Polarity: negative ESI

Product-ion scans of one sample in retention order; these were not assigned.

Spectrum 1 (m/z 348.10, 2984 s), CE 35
207.01 -- 100 / 208.00 -- 11 / 209.11 -- 3 / 290.98 -- 28 / 291.91 -- 3 / 292.88 -- 6 / 304.01 -- 91 / 304.98 -- 18 / 305.93 -- 2

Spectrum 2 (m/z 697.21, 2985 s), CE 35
206.92 -- 29 / 286.10 -- 8 / 304.16 -- 19 / 347.92 -- 100 / 459.97 -- 10 / 478.56 -- 9 / 494.07 -- 19 / 514.99 -- 12 / 516.12 -- 17 / 537.97 -- 35 / 539.18 -- 22 / 559.87 -- 9 / 592.91 -- 80 / 593.91 -- 21 / 599.24 -- 75 / 600.35 -- 21 / 601.17 -- 23 / 602.59 -- 11 / 606.91 -- 12 / 614.35 -- 8 / 617.15 -- 8 / 618.65 -- 55 / 619.32 -- 29 / 620.01 -- 15 / 629.87 -- 26 / 633.51 -- 8 / 638.74 -- 23 / 639.85 -- 9 / 640.82 -- 64 / 649.97 -- 17 / 651.35 -- 44 / 652.55 -- 15 / 653.29 -- 33 / 654.03 -- 20 / 657.64 -- 8 / 677.87 -- 13

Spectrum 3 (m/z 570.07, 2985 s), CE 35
207.07 -- 26 / 208.12 -- 3 / 218.89 -- 3 / 220.79 -- 5 / 304.03 -- 18 / 305.07 -- 7 / 324.91 -- 2 / 347.85 -- 100 / 348.90 -- 34 / 349.99 -- 10 / 368.13 -- 3 / 416.64 -- 3 / 434.00 -- 2 / 468.19 -- 2 / 500.72 -- 6 / 501.69 -- 4 / 502.90 -- 9 / 508.47 -- 2 / 522.41 -- 5 / 523.16 -- 11 / 523.94 -- 15 / 525.14 -- 6 / 550.75 -- 6 / 551.80 -- 3

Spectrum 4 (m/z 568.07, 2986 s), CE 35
206.95 -- 19 / 304.16 -- 17 / 347.83 -- 100 / 349.03 -- 5 / 432.71 -- 3 / 484.38 -- 2 / 507.28 -- 3 / 508.83 -- 9 / 520.15 -- 2 / 521.01 -- 3 / 521.87 -- 3

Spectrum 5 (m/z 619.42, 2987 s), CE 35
282.98 -- 9 / 337.01 -- 18 / 353.08 -- 24 / 361.08 -- 10 / 404.37 -- 16 / 416.19 -- 9 / 433.30 -- 10 / 434.20 -- 12 / 463.79 -- 16 / 465.24 -- 18 / 466.00 -- 15 / 466.86 -- 10 / 467.46 -- 12 / 480.96 -- 10 / 482.95 -- 20 / 484.59 -- 13 / 518.93 -- 9 / 528.19 -- 10 / 530.79 -- 14 / 543.08 -- 12 / 549.95 -- 16 / 550.71 -- 27 / 551.83 -- 55 / 552.71 -- 17 / 555.09 -- 12 / 562.88 -- 20 / 570.41 -- 8 / 571.15 -- 13 / 571.79 -- 13 / 572.65 -- 29 / 573.73 -- 100 / 574.97 -- 8 / 596.57 -- 16 / 600.75 -- 14 / 608.14 -- 23 / 617.29 -- 13

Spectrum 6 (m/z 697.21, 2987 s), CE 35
207.13 -- 8 / 304.15 -- 22 / 314.16 -- 9 / 347.88 -- 90 / 349.15 -- 8 / 399.25 -- 9 / 431.41 -- 8 / 460.07 -- 9 / 493.98 -- 20 / 537.96 -- 17 / 541.26 -- 17 / 547.91 -- 7 / 550.74 -- 10 / 561.37 -- 9 / 582.14 -- 11 / 593.01 -- 46 / 594.07 -- 24 / 599.32 -- 100 / 600.39 -- 38 / 601.43 -- 7 / 618.90 -- 45 / 620.12 -- 7 / 623.18 -- 15 / 629.86 -- 12 / 638.50 -- 9 / 640.72 -- 29 / 648.89 -- 13 / 650.00 -- 41 / 650.72 -- 21 / 651.91 -- 44 / 653.02 -- 33 / 653.98 -- 14 / 663.14 -- 19 / 677.17 -- 8 / 679.30 -- 17 / 680.31 -- 9

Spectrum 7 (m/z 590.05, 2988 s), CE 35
187.13 -- 2 / 207.06 -- 71 / 207.96 -- 11 / 218.81 -- 7 / 225.34 -- 2 / 304.02 -- 88 / 305.11 -- 8 / 331.00 -- 3 / 348.06 -- 6 / 348.86 -- 4 / 363.04 -- 7 / 381.04 -- 2 / 435.67 -- 3 / 448.82 -- 100 / 449.72 -- 20 / 451.99 -- 4 / 452.61 -- 3 / 454.38 -- 6 / 462.84 -- 6 / 511.12 -- 2 / 520.03 -- 16 / 520.85 -- 8 / 521.81 -- 19 / 522.80 -- 84 / 528.11 -- 2 / 529.17 -- 2 / 531.96 -- 70 / 532.92 -- 14 / 541.97 -- 23 / 543.05 -- 16 / 543.98 -- 15 / 545.01 -- 4 / 545.88 -- 11 / 546.75 -- 9 / 573.21 -- 3

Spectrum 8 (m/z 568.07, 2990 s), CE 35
206.98 -- 14 / 218.97 -- 4 / 304.01 -- 14 / 322.97 -- 2 / 347.83 -- 100 / 432.75 -- 2 / 498.60 -- 3 / 500.72 -- 6 / 506.35 -- 6 / 507.28 -- 2 / 508.66 -- 2 / 509.93 -- 2 / 510.80 -- 3 / 520.73 -- 4 / 521.80 -- 7 / 522.95 -- 6

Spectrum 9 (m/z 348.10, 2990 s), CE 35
206.98 -- 90 / 208.02 -- 10 / 290.89 -- 26 / 292.95 -- 4 / 304.02 -- 100 / 305.03 -- 22 / 306.07 -- 4

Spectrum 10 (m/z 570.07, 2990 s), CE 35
207.02 -- 15 / 220.98 -- 2 / 304.09 -- 16 / 305.10 -- 4 / 347.76 -- 100 / 348.82 -- 24 / 349.79 -- 6 / 500.28 -- 4 / 500.96 -- 5 / 502.21 -- 6 / 503.06 -- 3 / 510.38 -- 3 / 522.88 -- 2 / 523.79 -- 9 / 524.72 -- 5

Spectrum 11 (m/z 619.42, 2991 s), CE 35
247.12 -- 12 / 272.29 -- 13 / 311.97 -- 12 / 353.09 -- 10 / 373.44 -- 11 / 374.22 -- 12 / 380.10 -- 11 / 404.00 -- 20 / 415.43 -- 14 / 416.09 -- 11 / 440.81 -- 13 / 444.98 -- 13 / 456.22 -- 11 / 460.83 -- 11 / 462.80 -- 11 / 466.80 -- 26 / 476.97 -- 26 / 481.22 -- 34 / 483.91 -- 100 / 507.21 -- 12 / 508.43 -- 16 / 528.11 -- 20 / 530.76 -- 24 / 534.83 -- 20 / 535.99 -- 15 / 539.19 -- 15 / 549.76 -- 52 / 550.69 -- 32 / 551.90 -- 27 / 552.79 -- 83 / 558.13 -- 12 / 561.97 -- 13 / 571.56 -- 57 / 573.06 -- 48 / 574.06 -- 79 / 575.33 -- 58

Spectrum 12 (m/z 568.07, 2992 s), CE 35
207.09 -- 24 / 218.77 -- 4 / 303.96 -- 14 / 347.91 -- 100 / 348.90 -- 3 / 484.41 -- 3 / 500.78 -- 8 / 510.90 -- 4 / 520.90 -- 4 / 523.05 -- 4

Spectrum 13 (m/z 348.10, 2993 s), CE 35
206.95 -- 100 / 207.95 -- 12 / 290.88 -- 29 / 291.96 -- 3 / 304.00 -- 100 / 305.00 -- 20

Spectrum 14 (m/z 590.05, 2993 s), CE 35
206.89 -- 72 / 208.02 -- 11 / 218.94 -- 4 / 304.13 -- 73 / 305.19 -- 13 / 347.89 -- 3 / 361.50 -- 8 / 379.10 -- 4 / 381.14 -- 5 / 384.86 -- 3 / 426.62 -- 4 / 430.44 -- 3 / 448.87 -- 100 / 449.88 -- 13 / 460.52 -- 3 / 462.75 -- 4 / 463.48 -- 4 / 496.75 -- 8 / 502.85 -- 5 / 518.22 -- 3 / 519.15 -- 3 / 520.28 -- 15 / 520.98 -- 6 / 522.72 -- 71 / 529.03 -- 4 / 530.56 -- 10 / 531.90 -- 64 / 532.97 -- 20 / 541.60 -- 4 / 542.72 -- 14 / 543.68 -- 11 / 545.07 -- 6 / 546.12 -- 10 / 546.97 -- 5 / 570.80 -- 6 / 571.48 -- 9

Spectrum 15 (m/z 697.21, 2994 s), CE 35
206.99 -- 11 / 286.96 -- 15 / 303.94 -- 6 / 347.89 -- 97 / 349.18 -- 5 / 387.82 -- 6 / 431.29 -- 5 / 459.97 -- 17 / 494.00 -- 10 / 494.83 -- 8 / 495.86 -- 8 / 515.13 -- 8 / 537.92 -- 54 / 541.44 -- 10 / 555.88 -- 6 / 559.80 -- 6 / 561.57 -- 16 / 576.06 -- 5 / 593.01 -- 57 / 594.11 -- 15 / 599.26 -- 100 / 600.38 -- 44 / 601.46 -- 9 / 619.08 -- 45 / 619.85 -- 5 / 628.52 -- 26 / 629.87 -- 17 / 638.70 -- 31 / 640.76 -- 56 / 649.10 -- 6 / 649.99 -- 29 / 651.50 -- 26 / 652.46 -- 37 / 653.14 -- 40 / 654.06 -- 24 / 676.06 -- 5

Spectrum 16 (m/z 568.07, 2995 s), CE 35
207.03 -- 25 / 304.01 -- 12 / 324.78 -- 4 / 347.95 -- 100 / 348.97 -- 3 / 417.16 -- 3 / 432.92 -- 4 / 500.77 -- 7 / 511.11 -- 2 / 521.02 -- 3 / 521.91 -- 5 / 523.29 -- 3 / 523.95 -- 3 / 550.87 -- 3

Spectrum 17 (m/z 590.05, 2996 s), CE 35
173.04 -- 3 / 207.02 -- 58 / 207.73 -- 8 / 218.94 -- 4 / 304.08 -- 100 / 305.02 -- 18 / 348.94 -- 3 / 361.16 -- 5 / 369.67 -- 6 / 378.89 -- 4 / 381.98 -- 4 / 392.36 -- 3 / 419.57 -- 8 / 420.72 -- 3 / 448.88 -- 95 / 449.95 -- 17 / 451.93 -- 6 / 452.71 -- 10 / 497.74 -- 3 / 511.08 -- 3 / 519.95 -- 9 / 521.93 -- 13 / 522.61 -- 73 / 523.29 -- 18 / 527.95 -- 4 / 531.86 -- 69 / 532.95 -- 23 / 534.28 -- 3 / 541.97 -- 17 / 542.96 -- 15 / 544.01 -- 16 / 544.70 -- 5 / 545.33 -- 9 / 546.60 -- 4 / 553.28 -- 6 / 571.87 -- 6

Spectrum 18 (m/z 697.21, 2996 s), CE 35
206.93 -- 9 / 323.37 -- 7 / 347.80 -- 85 / 348.86 -- 14 / 400.76 -- 6 / 416.03 -- 9 / 444.95 -- 13 / 459.85 -- 14 / 461.26 -- 6 / 493.97 -- 26 / 495.00 -- 14 / 519.66 -- 7 / 536.49 -- 7 / 538.09 -- 29 / 559.05 -- 7 / 564.85 -- 13 / 566.26 -- 9 / 593.04 -- 65 / 593.94 -- 21 / 599.32 -- 52 / 600.39 -- 19 / 601.29 -- 32 / 602.58 -- 7 / 619.03 -- 46 / 620.00 -- 14 / 629.80 -- 11 / 632.00 -- 14 / 637.94 -- 9 / 638.85 -- 7 / 640.78 -- 48 / 649.22 -- 19 / 650.16 -- 26 / 651.57 -- 32 / 653.00 -- 100 / 654.01 -- 15 / 677.39 -- 11

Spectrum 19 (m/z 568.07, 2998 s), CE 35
207.05 -- 11 / 219.08 -- 3 / 304.16 -- 18 / 347.82 -- 100 / 348.77 -- 2 / 500.40 -- 5 / 506.21 -- 6 / 507.21 -- 3 / 508.08 -- 3 / 521.70 -- 2 / 522.41 -- 2 / 524.65 -- 2 / 549.10 -- 2

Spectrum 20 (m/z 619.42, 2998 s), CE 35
207.17 -- 5 / 261.87 -- 4 / 278.97 -- 5 / 347.75 -- 3 / 352.96 -- 15 / 398.02 -- 8 / 400.09 -- 9 / 416.27 -- 4 / 428.09 -- 4 / 432.92 -- 8 / 443.86 -- 9 / 465.52 -- 10 / 476.85 -- 7 / 482.51 -- 13 / 483.23 -- 17 / 505.79 -- 8 / 524.28 -- 6 / 529.29 -- 5 / 533.43 -- 11 / 535.87 -- 11 / 537.98 -- 4 / 546.52 -- 12 / 549.81 -- 22 / 550.75 -- 37 / 551.86 -- 100 / 559.46 -- 12 / 563.03 -- 11 / 571.79 -- 16 / 573.51 -- 36 / 574.11 -- 55 / 574.80 -- 24 / 576.26 -- 6 / 582.97 -- 5 / 600.24 -- 6 / 602.97 -- 4 / 609.80 -- 4

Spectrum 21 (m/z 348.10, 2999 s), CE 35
206.98 -- 98 / 208.04 -- 11 / 290.83 -- 28 / 291.85 -- 3 / 292.94 -- 3 / 303.99 -- 100 / 305.01 -- 23

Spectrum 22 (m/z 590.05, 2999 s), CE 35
203.88 -- 2 / 206.95 -- 48 / 207.98 -- 7 / 252.93 -- 2 / 304.05 -- 61 / 305.02 -- 20 / 357.13 -- 3 / 364.05 -- 4 / 366.01 -- 2 / 368.89 -- 2 / 369.62 -- 5 / 448.85 -- 74 / 449.90 -- 19 / 464.82 -- 5 / 468.87 -- 3 / 496.88 -- 3 / 497.83 -- 4 / 499.03 -- 3 / 508.30 -- 2 / 519.83 -- 5 / 520.99 -- 9 / 522.56 -- 100 / 523.71 -- 10 / 529.95 -- 2 / 531.79 -- 50 / 533.04 -- 9 / 542.01 -- 16 / 543.37 -- 12 / 544.28 -- 6 / 545.69 -- 6 / 559.79 -- 3 / 571.08 -- 7 / 572.22 -- 3 / 573.27 -- 2

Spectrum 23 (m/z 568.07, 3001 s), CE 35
207.00 -- 19 / 218.72 -- 5 / 304.15 -- 20 / 347.84 -- 100 / 349.01 -- 4 / 498.68 -- 7 / 500.93 -- 6 / 506.18 -- 9 / 520.86 -- 4 / 521.75 -- 12 / 522.77 -- 3

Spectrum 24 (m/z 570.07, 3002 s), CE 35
207.03 -- 14 / 303.97 -- 16 / 304.87 -- 3 / 310.67 -- 2 / 347.83 -- 100 / 348.79 -- 24 / 349.80 -- 14 / 390.92 -- 3 / 433.13 -- 2 / 487.01 -- 2 / 500.62 -- 10 / 501.81 -- 3 / 502.59 -- 10 / 510.99 -- 2 / 512.94 -- 3 / 523.77 -- 14 / 524.73 -- 8 / 552.20 -- 3

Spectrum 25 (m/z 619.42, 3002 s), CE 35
287.25 -- 6 / 355.00 -- 9 / 379.03 -- 19 / 388.95 -- 11 / 396.99 -- 7 / 397.85 -- 6 / 398.92 -- 13 / 399.63 -- 10 / 416.93 -- 6 / 435.28 -- 9 / 437.97 -- 21 / 462.73 -- 7 / 464.73 -- 16 / 482.67 -- 22 / 483.28 -- 9 / 484.91 -- 5 / 489.69 -- 6 / 519.13 -- 6 / 520.71 -- 6 / 536.31 -- 13 / 537.31 -- 12 / 550.87 -- 33 / 551.72 -- 21 / 552.85 -- 19 / 558.15 -- 6 / 558.75 -- 6 / 571.55 -- 32 / 573.06 -- 50 / 573.83 -- 100 / 574.83 -- 7 / 585.52 -- 9 / 591.36 -- 5 / 599.31 -- 8 / 600.35 -- 8 / 601.45 -- 18 / 608.24 -- 6

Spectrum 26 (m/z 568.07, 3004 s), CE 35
207.11 -- 23 / 303.94 -- 13 / 347.87 -- 100 / 348.88 -- 5 / 430.71 -- 2 / 498.43 -- 2 / 500.69 -- 7 / 509.04 -- 3 / 510.73 -- 3 / 519.71 -- 3 / 522.00 -- 6 / 544.99 -- 2

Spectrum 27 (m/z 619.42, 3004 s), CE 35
204.15 -- 10 / 320.97 -- 8 / 326.95 -- 9 / 355.00 -- 8 / 374.97 -- 10 / 398.84 -- 6 / 417.14 -- 18 / 432.83 -- 13 / 447.05 -- 15 / 465.93 -- 16 / 482.92 -- 19 / 484.02 -- 10 / 492.75 -- 11 / 505.86 -- 15 / 516.46 -- 6 / 517.30 -- 8 / 523.59 -- 7 / 533.85 -- 20 / 536.80 -- 7 / 538.01 -- 7 / 545.04 -- 7 / 550.73 -- 18 / 551.53 -- 40 / 552.85 -- 26 / 562.84 -- 6 / 569.05 -- 9 / 571.73 -- 32 / 572.86 -- 46 / 573.86 -- 100 / 574.90 -- 8 / 576.37 -- 19 / 582.51 -- 8 / 583.56 -- 8 / 588.56 -- 7 / 589.36 -- 8 / 599.68 -- 8

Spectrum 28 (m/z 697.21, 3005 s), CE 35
304.10 -- 32 / 347.97 -- 100 / 457.31 -- 12 / 478.03 -- 10 / 494.26 -- 19 / 495.39 -- 13 / 538.02 -- 48 / 539.04 -- 21 / 545.91 -- 12 / 556.18 -- 14 / 560.57 -- 15 / 561.77 -- 14 / 575.13 -- 20 / 582.07 -- 30 / 593.12 -- 62 / 594.16 -- 39 / 598.78 -- 20 / 599.43 -- 73 / 600.38 -- 33 / 601.30 -- 15 / 618.90 -- 76 / 628.87 -- 15 / 629.88 -- 15 / 636.63 -- 17 / 638.61 -- 16 / 639.69 -- 14 / 640.79 -- 58 / 649.06 -- 10 / 649.92 -- 25 / 651.13 -- 54 / 651.99 -- 21 / 652.81 -- 43 / 653.78 -- 28 / 663.24 -- 12 / 674.03 -- 22 / 679.23 -- 11

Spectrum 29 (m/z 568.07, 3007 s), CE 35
207.06 -- 13 / 219.03 -- 6 / 304.07 -- 18 / 347.80 -- 100 / 349.04 -- 3 / 498.90 -- 4 / 500.31 -- 2 / 500.96 -- 3 / 506.41 -- 3 / 520.92 -- 5 / 521.76 -- 5 / 522.64 -- 4 / 531.22 -- 2

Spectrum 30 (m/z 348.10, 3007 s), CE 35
206.98 -- 100 / 207.98 -- 11 / 290.97 -- 25 / 304.04 -- 92 / 305.01 -- 18
